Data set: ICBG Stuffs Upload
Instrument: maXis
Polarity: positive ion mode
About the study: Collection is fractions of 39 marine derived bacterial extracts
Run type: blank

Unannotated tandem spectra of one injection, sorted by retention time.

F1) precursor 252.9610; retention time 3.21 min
118.9462: 0.168
130.0090: 0.177
145.0701: 0.171
180.9269: 0.314
193.1573: 0.189
198.9282: 0.711
199.9210: 0.220
204.9470: 0.171
210.9165: 0.286
213.1576: 0.230
216.9384: 0.339
218.9394: 0.189
234.9491: 1.000
252.9633: 0.227

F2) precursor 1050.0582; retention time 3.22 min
129.0512: 1.000
129.0744: 0.159
130.0521: 0.163
132.9640: 0.134
541.2285: 0.134
736.8917: 0.098
750.7366: 0.211
789.9843: 0.195
802.6825: 0.171
819.1030: 0.146
873.0654: 0.146
881.9715: 0.167
921.9943: 0.154
940.2679: 0.126

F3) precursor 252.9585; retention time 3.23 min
93.0186: 0.136
110.9593: 0.141
120.9576: 0.158
127.0224: 0.152
130.9380: 0.168
160.9691: 0.166
179.9520: 0.133
183.9538: 0.144
185.9088: 0.152
189.9403: 0.133
198.9283: 0.557
211.8966: 0.141
216.9395: 0.497
234.9505: 1.000

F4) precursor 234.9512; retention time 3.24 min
116.9315: 0.607
132.9070: 0.540
163.0038: 0.540
164.9669: 0.607
168.9231: 0.719
169.9198: 0.540
180.9208: 1.000
186.9386: 0.663
188.9823: 0.708
196.9368: 0.640
198.9354: 0.921
205.1720: 0.596
214.9555: 0.618
216.9391: 0.910

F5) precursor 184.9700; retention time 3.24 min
97.9591: 0.465
104.9582: 0.355
115.9702: 0.342
118.9375: 0.277
120.9570: 0.316
122.9654: 0.297
133.9586: 0.297
133.9807: 1.000
138.9549: 0.316
141.9497: 0.297
142.9842: 0.665
163.9622: 0.807
167.0010: 0.277
174.9806: 0.316

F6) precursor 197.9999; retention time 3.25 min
47.9951: 0.333
116.9314: 0.302
120.9519: 0.488
125.0090: 0.444
134.9547: 0.309
138.9570: 0.661
140.9591: 0.790
156.9674: 0.315
157.9635: 0.321
158.9706: 0.698
160.0143: 0.352
168.0742: 0.352
174.9751: 1.000
194.9939: 0.315

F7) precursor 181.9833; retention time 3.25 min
60.9924: 0.585
106.9639: 0.490
114.9541: 0.462
115.9681: 0.576
119.9415: 0.387
124.9734: 0.490
132.9640: 0.481
133.0350: 0.425
133.9814: 1.000
134.9399: 0.528
142.9892: 0.462
143.9491: 0.377
170.9634: 0.509
174.9943: 0.688

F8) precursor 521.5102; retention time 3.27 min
167.0421: 0.736
168.9751: 0.712
246.9183: 0.632
248.9128: 0.540
263.9789: 0.598
297.9398: 0.586
319.9302: 0.667
320.9186: 0.712
339.9703: 0.563
360.3813: 0.598
376.8497: 0.782
395.9799: 1.000
400.8555: 0.609
420.1682: 0.598

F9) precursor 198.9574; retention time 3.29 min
59.0240: 0.301
77.0583: 0.301
122.9469: 0.756
134.9592: 0.378
138.9604: 1.000
140.9580: 0.359
156.0972: 0.346
156.9749: 0.308
157.9659: 0.308
158.9700: 0.596
169.1017: 0.410
174.9737: 0.776
175.9785: 0.321
176.9815: 0.333

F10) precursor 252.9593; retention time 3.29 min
132.9066: 0.165
149.9287: 0.165
153.0244: 0.196
153.0663: 0.153
166.9162: 0.174
198.9250: 0.349
203.9308: 0.226
210.1318: 0.165
213.9189: 0.242
216.9409: 0.661
231.0891: 0.165
234.9487: 1.000
235.9432: 0.165
252.9555: 0.281

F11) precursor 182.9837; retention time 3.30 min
57.9278: 0.236
88.9543: 0.217
106.9701: 0.241
115.9702: 0.283
124.9734: 0.269
133.9786: 1.000
134.9408: 0.415
138.9687: 0.505
142.9322: 0.222
142.9813: 0.292
146.9249: 0.236
149.9945: 0.241
152.9541: 0.245
163.9648: 0.231

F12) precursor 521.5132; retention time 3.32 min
109.0302: 0.621
136.0772: 0.816
163.0037: 0.529
229.9539: 0.667
315.8848: 0.540
321.9335: 0.747
324.8929: 0.621
375.3803: 0.575
395.4870: 1.000
420.8653: 0.609
433.9433: 0.540
444.8366: 0.563
453.9626: 0.563
454.9422: 0.782

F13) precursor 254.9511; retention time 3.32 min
165.0128: 0.155
167.9221: 0.155
168.9337: 0.151
180.9209: 0.243
182.9492: 0.178
198.9287: 0.382
201.9463: 0.158
216.9388: 0.506
217.9351: 0.181
218.8914: 0.155
234.9527: 1.000
236.9459: 0.220
239.9350: 0.191
252.9550: 0.217

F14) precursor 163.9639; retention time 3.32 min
96.9934: 0.129
97.9582: 0.315
114.9531: 0.247
124.9778: 0.270
125.9712: 0.315
133.9768: 0.303
134.8668: 0.101
136.0401: 0.275
142.9857: 1.000
145.0078: 0.219
149.8946: 0.073
151.0238: 0.242
151.1143: 0.084
153.9235: 0.214

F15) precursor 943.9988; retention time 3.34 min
382.1252: 0.229
447.9496: 0.627
453.9499: 0.313
519.2287: 0.338
604.7318: 0.362
657.9806: 0.374
666.1565: 0.398
677.9765: 0.265
745.1675: 0.591
787.6885: 0.506
842.6013: 0.253
874.2286: 1.000
904.0156: 0.422
923.9855: 0.289

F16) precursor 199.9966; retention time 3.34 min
114.8892: 0.300
120.9475: 0.472
122.9433: 0.450
134.9569: 0.311
138.9519: 0.444
141.9577: 0.317
145.9383: 0.283
152.0223: 0.339
166.9379: 0.350
168.9621: 0.333
174.9961: 0.306
176.9822: 1.000
194.9883: 0.745
196.9953: 0.294

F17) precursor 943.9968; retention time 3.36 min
183.0918: 0.621
386.4756: 0.707
443.1692: 0.742
452.0287: 0.621
507.9229: 0.534
640.3707: 0.793
696.0460: 0.810
703.1884: 0.465
758.6900: 0.983
763.6988: 0.810
797.6876: 1.000
802.6824: 0.465
815.9474: 0.569
825.9576: 0.655

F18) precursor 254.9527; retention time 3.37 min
132.9639: 0.229
151.0117: 0.205
158.9697: 0.225
160.9236: 0.225
167.9170: 0.229
174.9881: 0.333
198.9291: 1.000
200.9332: 0.466
216.9374: 0.803
220.9024: 0.213
234.9491: 0.606
235.9294: 0.301
236.9490: 0.261
252.9507: 0.341

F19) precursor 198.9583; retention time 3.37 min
115.0001: 0.420
122.9522: 0.672
132.9708: 0.382
134.9428: 0.344
138.9609: 0.366
140.9646: 1.000
156.9668: 0.435
157.9584: 0.519
158.9772: 0.992
174.9717: 0.710
175.9732: 0.351
176.9798: 0.397
181.1008: 0.359
188.9768: 0.351

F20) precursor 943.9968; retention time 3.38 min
395.4810: 0.342
464.9849: 0.348
498.4802: 0.205
500.9828: 0.224
507.5063: 0.248
565.9434: 0.168
784.1938: 0.174
807.3087: 0.267
833.0533: 0.217
847.0752: 0.217
901.9367: 0.168
903.0120: 0.174
927.0288: 0.224
944.0020: 1.000

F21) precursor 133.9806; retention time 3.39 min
103.3550: 0.504
116.9659: 0.407
117.0734: 0.434
133.9794: 1.000

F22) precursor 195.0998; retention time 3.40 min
97.9612: 0.361
116.9315: 0.414
120.9584: 0.293
122.9456: 0.323
134.9362: 0.308
138.9552: 1.000
138.9714: 0.308
144.0564: 0.444
145.9576: 0.398
152.9505: 0.323
156.9679: 0.331
165.0180: 0.428
174.9734: 0.549
181.0901: 0.496

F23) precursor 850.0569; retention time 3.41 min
142.0089: 0.143
153.0048: 0.174
200.0941: 0.191
304.1151: 0.147
319.9550: 0.154
414.2991: 0.167
523.9245: 0.147
543.9583: 0.417
547.8452: 0.171
555.2515: 0.191
708.7463: 0.147
808.0042: 1.000
808.9930: 0.249
850.0466: 0.191

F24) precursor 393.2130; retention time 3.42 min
89.9586: 0.423
165.0972: 0.505
195.0438: 0.495
215.9478: 0.423
274.8995: 0.433
275.1600: 0.495
295.1935: 0.485
311.8163: 0.536
320.8484: 0.649
328.1771: 0.423
333.1597: 0.485
354.8912: 0.794
359.9397: 0.505
393.2124: 1.000

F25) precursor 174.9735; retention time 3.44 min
79.9314: 0.191
115.9167: 0.304
120.9540: 0.196
122.0301: 0.260
122.9522: 0.441
124.9801: 0.333
130.9334: 0.265
138.9465: 0.471
138.9585: 0.235
150.1211: 0.235
152.9531: 0.196
156.9622: 1.000
169.9872: 0.216
174.9725: 0.961

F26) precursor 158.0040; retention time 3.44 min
88.9843: 0.434
106.9660: 0.467
115.9691: 0.574
115.9852: 0.394
118.9397: 0.246
124.9752: 1.000
127.0044: 0.271
133.9828: 0.312
134.9431: 0.279
135.0286: 0.312
137.9719: 0.524
138.9570: 0.312
140.0584: 0.353
142.9844: 0.459

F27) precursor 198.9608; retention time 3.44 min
120.9562: 0.286
122.9514: 0.532
138.9617: 0.286
140.9551: 0.714
150.9499: 0.383
152.9507: 0.279
156.9726: 0.701
158.0934: 0.266
158.9657: 0.474
158.9934: 0.279
174.9727: 1.000
175.9679: 0.318
176.9787: 0.331
192.9694: 0.266

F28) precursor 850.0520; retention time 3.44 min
154.9986: 0.276
319.9409: 0.265
329.0314: 0.288
339.9556: 0.294
504.9517: 0.253
559.7117: 0.306
646.2210: 0.335
675.9833: 0.529
695.9726: 0.306
696.9907: 0.323
732.6820: 0.259
768.9171: 0.300
779.5455: 0.441
808.0029: 1.000

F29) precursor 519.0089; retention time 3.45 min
96.0654: 0.667
136.0750: 0.631
150.9722: 0.560
179.0010: 0.643
228.9118: 0.560
252.9317: 0.619
259.9438: 0.631
322.8770: 0.619
341.9026: 0.750
349.8745: 0.750
394.8310: 0.607
411.9711: 0.643
453.9532: 1.000
511.3300: 0.631

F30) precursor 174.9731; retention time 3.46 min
108.9120: 0.181
116.9250: 0.186
120.9510: 0.443
122.9496: 0.240
124.9814: 0.330
133.9739: 0.407
134.9397: 0.213
136.9741: 0.208
138.9549: 0.697
142.9845: 0.457
152.8474: 0.244
156.9619: 0.570
158.9692: 0.244
174.9698: 1.000

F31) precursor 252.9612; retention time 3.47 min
110.9739: 0.165
133.8205: 0.174
134.9385: 0.165
151.0068: 0.168
167.9376: 0.159
180.9254: 0.152
186.9081: 0.156
196.9172: 0.162
198.9335: 0.667
208.9179: 0.162
212.9747: 0.156
216.9361: 0.527
234.9513: 1.000
236.9413: 0.354

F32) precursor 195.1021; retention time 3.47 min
104.9988: 0.260
114.9617: 0.236
118.9201: 0.194
120.9540: 0.333
138.9483: 0.242
138.9663: 0.339
140.0843: 0.224
142.9821: 0.418
154.8996: 0.242
156.9658: 0.521
174.9761: 1.000
185.9440: 0.285
189.9677: 0.230
192.9805: 0.242

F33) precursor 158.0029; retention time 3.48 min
97.9634: 0.433
98.9595: 0.433
106.9639: 0.425
115.9659: 0.425
115.9875: 0.508
116.9275: 0.433
121.0043: 0.350
124.9721: 0.417
133.9790: 0.358
138.9569: 0.433
142.9840: 0.450
144.9838: 0.433
149.0195: 0.433
152.9522: 1.000

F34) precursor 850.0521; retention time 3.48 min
162.0683: 0.192
171.9944: 0.205
245.9381: 0.241
431.9596: 0.183
436.5051: 0.183
451.9423: 0.196
481.9621: 0.192
483.7185: 0.188
599.7983: 0.188
675.9820: 0.303
676.0726: 0.188
807.9960: 1.000
808.0765: 0.205
808.9912: 0.317

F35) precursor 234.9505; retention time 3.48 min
55.0041: 0.398
116.8669: 0.495
116.9830: 0.581
120.9544: 0.667
132.9043: 0.409
168.9241: 1.000
181.9178: 0.441
182.9115: 0.591
183.9186: 0.624
198.9311: 0.398
200.9307: 0.570
208.9211: 0.538
216.9436: 0.957
234.9528: 0.860

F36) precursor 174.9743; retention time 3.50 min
97.9552: 0.262
115.0213: 0.229
116.9305: 0.299
119.0784: 0.252
120.9451: 0.505
121.9400: 0.229
133.9723: 0.238
138.9560: 0.715
140.9527: 0.257
156.9635: 0.939
157.9583: 0.248
158.9677: 0.351
172.9711: 0.252
174.9720: 1.000

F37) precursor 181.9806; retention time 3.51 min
59.0591: 0.826
98.9733: 0.385
106.9618: 0.587
115.9680: 0.550
116.9292: 0.385
124.9741: 1.000
133.0189: 0.413
133.9819: 0.550
142.9847: 0.422
152.0641: 0.504
154.9687: 0.440
156.9802: 0.385
169.0318: 0.413
174.9985: 0.376

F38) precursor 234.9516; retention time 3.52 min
91.0614: 0.440
124.9289: 0.532
134.9500: 0.422
164.9388: 0.477
166.9613: 0.404
168.9156: 0.633
174.9801: 0.725
176.9266: 0.376
198.9298: 0.504
199.9310: 0.376
214.8679: 0.431
217.9305: 0.404
218.9296: 0.395
234.9502: 1.000

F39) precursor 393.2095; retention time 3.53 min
149.0214: 0.797
149.9360: 0.641
156.9504: 0.985
250.1218: 0.688
267.1771: 1.000
308.9051: 0.641
330.8484: 0.656
334.8566: 0.656
338.0407: 0.953
344.3655: 0.859
348.0913: 0.797
366.8649: 0.797
368.8786: 0.844
380.8824: 0.656

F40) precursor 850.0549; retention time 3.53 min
279.0956: 0.154
348.9562: 0.167
368.9893: 0.136
388.9891: 0.222
428.8516: 0.171
432.9479: 0.154
535.2818: 0.154
570.3984: 0.140
583.9700: 0.174
670.5209: 0.252
695.9723: 0.157
807.9185: 0.184
808.0046: 1.000
810.0248: 0.133

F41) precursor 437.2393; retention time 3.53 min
136.9950: 0.301
149.0583: 0.349
152.9777: 0.281
252.8684: 0.363
264.9262: 0.356
279.0956: 0.349
350.0715: 0.370
392.9326: 0.274
393.8397: 0.274
396.7177: 0.281
432.8486: 0.294
434.8449: 0.301
435.1684: 0.390
437.2340: 1.000

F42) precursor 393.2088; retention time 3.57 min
120.0786: 0.124
203.0894: 0.152
207.9697: 0.152
212.1078: 0.122
247.0369: 0.127
265.1139: 0.142
299.8440: 0.127
314.8430: 0.129
318.8728: 0.139
329.9010: 0.124
337.9785: 0.132
351.1697: 0.127
368.0693: 0.149
393.2133: 1.000

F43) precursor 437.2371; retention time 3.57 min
148.0767: 0.280
159.0749: 0.250
257.9368: 0.250
290.9009: 0.250
308.3391: 0.262
316.6697: 0.345
328.3138: 0.274
334.7583: 0.357
336.9082: 0.357
342.2396: 0.298
358.9555: 0.244
379.8391: 0.262
399.8367: 0.274
437.2349: 1.000

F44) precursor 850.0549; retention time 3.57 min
110.0645: 0.220
199.9899: 0.203
257.9496: 0.181
411.9385: 0.167
451.9412: 0.207
541.2836: 0.242
590.8421: 0.185
618.8419: 0.181
647.7429: 0.211
651.2294: 0.216
656.9709: 0.203
807.9983: 1.000
808.9997: 0.295
809.9882: 0.185

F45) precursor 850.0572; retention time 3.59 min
94.0724: 0.185
319.9281: 0.190
389.0126: 0.220
411.9588: 0.211
440.9741: 0.194
451.9570: 0.254
545.9894: 0.250
561.4675: 0.198
564.0099: 0.190
617.0231: 0.168
624.2455: 0.168
625.6871: 0.233
807.6867: 0.241
807.9965: 1.000

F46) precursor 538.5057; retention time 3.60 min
114.0913: 0.769
150.9668: 1.000
155.0381: 0.723
204.9754: 0.708
212.1397: 0.677
360.8897: 0.723
362.9298: 0.677
377.4480: 0.938
388.8283: 0.800
395.4836: 0.892
407.8605: 0.785
451.9904: 0.846
452.9040: 0.692
498.5865: 0.969

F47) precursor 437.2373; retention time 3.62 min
100.1101: 0.144
110.0750: 0.195
113.0720: 0.153
176.1815: 0.155
182.0736: 0.195
217.0478: 0.167
271.0556: 0.153
325.2406: 0.150
346.3646: 0.167
352.1468: 0.167
354.4079: 0.158
364.8643: 0.150
408.8731: 0.158
437.2343: 1.000

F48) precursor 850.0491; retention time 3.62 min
63.0688: 0.136
236.9780: 0.124
267.0114: 0.130
412.3100: 0.139
565.8957: 0.124
565.9714: 0.170
614.3242: 0.170
655.9752: 0.130
661.5455: 0.201
666.3515: 0.130
737.2259: 0.121
808.0001: 1.000
808.9805: 0.177
809.0211: 0.189

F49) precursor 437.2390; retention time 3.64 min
171.9449: 0.813
188.0594: 0.813
195.0104: 0.695
198.0069: 0.898
242.9784: 0.763
280.9023: 1.000
291.7699: 0.932
301.1712: 0.813
314.8502: 0.797
318.8994: 0.780
340.2085: 0.813
350.3394: 0.932
368.9101: 0.746
410.8699: 0.813

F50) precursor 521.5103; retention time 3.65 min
95.0101: 1.000
175.9863: 0.540
206.9015: 0.540
228.9569: 0.540
256.9478: 0.584
304.9651: 0.674
321.9321: 0.742
339.9445: 0.686
339.9738: 0.584
395.9735: 0.573
451.4875: 0.697
454.9344: 0.989
493.7719: 0.573
514.7302: 0.641

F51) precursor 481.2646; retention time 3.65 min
141.0603: 0.179
174.9959: 0.160
217.0156: 0.172
256.2439: 0.157
269.0493: 0.168
322.9996: 0.160
328.0401: 0.198
346.1722: 0.149
358.4435: 0.164
365.2062: 0.198
385.3427: 0.224
394.9138: 0.164
395.7519: 0.209
481.2575: 1.000

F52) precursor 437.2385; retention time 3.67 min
102.0592: 0.105
164.0716: 0.089
165.9823: 0.112
218.0801: 0.092
221.8757: 0.110
229.0922: 0.092
282.9957: 0.089
329.9660: 0.098
342.7253: 0.107
369.3102: 0.094
388.9027: 0.110
403.0278: 0.110
414.8778: 0.094
437.2345: 1.000

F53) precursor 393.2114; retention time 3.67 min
149.0170: 0.224
149.0510: 0.126
156.0946: 0.126
223.0234: 0.129
240.0242: 0.129
247.0963: 0.134
258.9021: 0.165
271.8615: 0.148
271.9532: 0.168
354.8838: 0.235
355.8842: 0.142
361.0343: 0.129
377.8807: 0.140
393.2077: 1.000

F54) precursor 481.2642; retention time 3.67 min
131.0858: 0.305
307.1775: 0.269
308.0878: 0.294
308.8945: 0.234
313.1869: 0.213
340.9129: 0.239
341.2397: 0.244
342.8542: 0.223
361.9076: 0.269
379.1535: 0.269
398.0707: 0.320
399.1014: 0.284
430.0482: 0.244
481.2580: 1.000

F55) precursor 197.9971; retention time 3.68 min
100.1120: 0.440
115.9680: 0.448
120.9537: 0.396
122.9469: 0.396
132.1671: 0.373
138.9651: 0.515
140.9513: 0.425
143.0319: 0.418
147.9727: 0.373
152.9456: 0.366
156.9623: 1.000
158.9676: 0.664
159.0047: 0.373
174.9740: 0.642

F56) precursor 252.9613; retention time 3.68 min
49.9513: 0.206
111.0471: 0.202
111.8574: 0.206
149.0267: 0.243
164.9234: 0.191
169.0318: 0.180
180.9134: 0.188
183.9429: 0.180
196.9450: 0.188
198.9298: 0.621
203.9404: 0.180
213.0152: 0.213
216.9415: 0.621
234.9467: 1.000

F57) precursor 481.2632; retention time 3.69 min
104.8969: 0.148
139.0085: 0.126
139.1093: 0.137
203.0300: 0.118
224.8594: 0.140
247.0182: 0.120
346.2684: 0.115
350.3245: 0.115
365.9095: 0.126
374.8718: 0.134
375.8118: 0.115
421.2569: 0.123
453.3527: 0.148
481.2608: 1.000

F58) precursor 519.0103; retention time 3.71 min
129.0879: 0.750
175.9916: 0.824
209.8407: 0.794
226.0178: 0.853
238.9626: 0.882
255.0262: 0.750
264.9295: 0.809
318.6722: 0.779
320.9409: 0.882
321.9300: 0.853
335.0895: 0.838
361.4388: 1.000
451.5002: 0.765
451.9608: 0.765

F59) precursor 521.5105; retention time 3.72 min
185.0908: 0.939
207.1905: 0.818
219.1032: 0.773
244.8821: 0.939
284.9627: 0.773
330.9709: 0.970
370.4537: 0.939
390.8424: 1.000
397.4785: 0.909
404.9823: 0.818
435.4961: 0.788
454.9471: 0.818
459.1588: 0.894
500.2039: 0.803

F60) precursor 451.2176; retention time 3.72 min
133.9977: 0.771
198.9397: 0.885
222.9522: 0.787
279.0790: 1.000
285.1675: 0.853
291.1215: 0.853
302.9163: 0.754
342.9463: 0.771
349.1870: 0.754
369.1268: 0.804
384.1101: 0.804
392.2195: 0.935
393.2027: 0.885
402.3536: 0.836
